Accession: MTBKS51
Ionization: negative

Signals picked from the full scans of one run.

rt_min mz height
17.28 931.678 9.1e0
17.29 1045.625 1.3e1
17.30 132.869 2.0e1
17.30 714.195 1.6e1
17.30 137.897 1.4e1
17.30 1045.594 1.1e1
17.30 123.910 1.0e1
17.30 132.989 1.0e1
17.31 220.825 1.6e1
17.32 174.968 1.3e1
17.32 707.513 1.0e1
17.32 573.196 8.1e0
17.32 150.888 7.9e0
17.33 234.823 4.1e1
17.33 685.502 2.2e1
17.33 202.860 1.7e1
17.33 1352.999 1.2e1
17.33 725.542 9.1e0
17.33 411.384 9.1e0
17.33 932.692 6.1e0
17.34 222.838 1.5e1
17.34 718.957 9.2e0
17.34 218.825 2.7e1
17.34 120.898 9.7e0
17.35 482.338 3.4e1
17.35 201.859 3.0e1
17.35 647.529 2.9e1
17.36 486.276 1.0e1
17.37 699.502 3.1e1
17.37 1001.264 1.3e1
17.37 919.688 1.2e1
17.38 316.907 3.5e1
17.38 135.895 3.3e1
17.38 709.554 2.6e1
17.38 473.272 1.8e1
17.38 383.348 9.2e0
17.39 797.557 1.7e1
17.39 682.523 4.5e1
17.39 368.974 1.1e1
17.39 789.228 9.1e0
17.41 694.538 3.1e1
17.41 695.538 2.5e1
17.41 915.654 1.4e1
17.42 699.524 3.6e1
17.42 486.287 1.1e1
17.42 317.914 9.1e0
17.43 330.892 1.3e1
17.43 673.497 7.1e0
17.43 941.786 5.1e0
17.44 618.960 7.1e0
17.44 846.447 4.3e0
17.45 805.181 8.1e0
17.45 466.339 2.6e1
17.45 889.584 5.1e0
17.48 118.902 2.1e1
17.48 901.685 1.4e1
17.48 132.993 7.1e0
17.49 667.518 4.1e1
17.49 648.538 1.3e1
17.49 486.280 1.3e1
17.49 178.843 1.0e1
17.49 654.518 9.1e0
17.49 714.515 9.1e0
17.49 903.672 7.1e0
17.50 145.927 1.1e1
17.50 183.855 6.1e0
17.50 721.510 1.4e1
17.50 806.628 1.2e1
17.50 932.700 7.1e0
17.51 719.542 2.1e1
17.51 182.991 1.5e1
17.51 727.496 9.1e0
17.52 390.912 2.8e1
17.52 713.180 2.5e1
17.52 125.930 1.8e1
17.52 1030.618 1.4e1
17.52 339.207 1.0e1
17.53 684.502 2.8e1
17.54 316.906 2.9e1
17.54 647.524 2.7e1
17.54 218.827 2.1e1
17.54 764.532 9.9e0
17.54 736.573 8.9e0
17.54 118.932 8.1e0
17.55 482.332 1.7e1
17.55 174.972 1.7e1
17.55 137.892 8.7e0
17.56 708.529 1.6e1
17.56 277.144 1.0e1
17.57 684.514 2.3e1
17.57 293.182 2.1e1
17.57 763.580 1.9e1
17.58 101.933 4.0e1
17.59 316.919 2.0e1
17.60 312.739 2.7e1
17.60 263.168 2.5e1
17.60 486.278 1.5e1
17.60 1339.012 5.1e0
17.61 305.770 1.3e1
17.61 485.287 3.6e1
